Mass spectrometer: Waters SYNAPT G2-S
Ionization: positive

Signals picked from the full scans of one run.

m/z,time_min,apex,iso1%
115.691,13.54,8.5e2,-
182.824,13.54,8.0e2,-
115.746,13.54,8.0e2,-
115.651,13.54,6.7e2,-
114.056,13.54,6.2e2,-
115.877,13.54,4.9e2,-
114.119,13.55,1.1e3,-
115.738,13.55,7.0e2,-
114.148,13.55,5.4e2,-
115.448,13.55,5.2e2,-
115.241,13.55,4.8e2,-
114.036,13.57,5.7e2,-
180.435,13.57,5.3e2,-
115.645,13.57,5.0e2,-
114.090,13.57,4.6e2,-
182.816,13.57,4.6e2,-
120.954,13.57,3.9e2,-
115.767,13.59,8.8e2,-
115.706,13.59,7.8e2,-
115.673,13.59,6.7e2,-
115.788,13.59,6.7e2,-
115.406,13.59,4.4e2,-
113.972,13.59,4.1e2,-
180.531,13.59,4.1e2,-
115.922,13.59,3.9e2,-
115.864,13.61,6.3e2,-
113.998,13.61,6.1e2,-
115.774,13.61,5.6e2,-
182.613,13.61,3.9e2,-
114.040,13.62,6.9e2,-
115.818,13.62,6.3e2,-
114.170,13.62,4.6e2,-
115.728,13.64,8.1e2,-
115.371,13.64,6.5e2,-
115.580,13.64,5.7e2,-
115.356,13.64,4.6e2,-
115.599,13.66,4.5e2,-
115.889,13.66,4.5e2,-
115.610,13.66,3.8e2,-
115.724,13.66,3.7e2,-
115.842,13.67,6.4e2,-
182.660,13.67,5.1e2,-
115.304,13.67,4.5e2,-
115.755,13.69,7.5e2,-
334.337,13.79,1.4e3,-
381.145,13.81,3.9e2,-
254.102,13.82,1.6e3,-
236.149,13.82,6.3e2,-
313.139,13.82,4.5e2,-
100.076,13.84,1.9e3,13
126.055,13.84,9.4e2,-
283.128,13.84,6.9e2,-
117.103,13.84,5.4e2,-
315.082,13.84,3.8e2,-
227.110,13.87,5.4e2,-
255.105,13.87,4.3e2,-
253.154,13.87,4.1e2,-
760.217,13.89,9.0e2,66
758.220,13.91,1.8e3,-
156.065,13.91,6.6e2,-
255.134,13.91,4.3e2,-
138.055,13.93,4.4e2,-
832.238,13.98,1.9e3,77
759.220,13.98,1.0e3,-
189.179,13.98,5.5e2,-
515.537,14.02,7.0e2,-
279.093,14.02,5.3e2,-
514.533,14.09,2.1e3,-
686.205,14.14,4.1e2,-
515.532,14.18,4.3e2,-
610.181,14.25,5.2e2,-
833.229,14.54,4.1e2,-
761.217,14.56,4.6e2,-
760.219,14.63,8.3e2,-
686.198,14.66,1.0e3,-
550.627,14.68,1.5e3,-
833.230,14.72,5.8e2,-
551.630,14.77,6.1e2,-
834.236,14.78,5.6e2,-
751.231,14.78,4.9e2,-
684.200,14.83,1.8e3,-
761.224,14.85,4.5e2,-
611.184,14.86,7.5e2,-
536.163,14.86,4.5e2,-
285.337,14.90,5.1e2,-
710.197,14.92,4.0e2,70
758.219,14.95,1.3e3,-
610.182,15.00,1.3e3,-
685.201,15.04,1.3e3,-
684.210,15.04,7.8e2,-
761.214,15.05,4.3e2,-
515.538,15.12,6.4e2,-
458.470,15.15,1.3e3,-
686.207,15.15,8.2e2,-
279.093,15.18,8.0e2,-
710.210,15.20,5.0e2,-
611.181,15.24,8.1e2,-
268.300,15.24,4.0e2,-
515.542,15.29,5.4e2,-
612.181,15.30,5.7e2,-
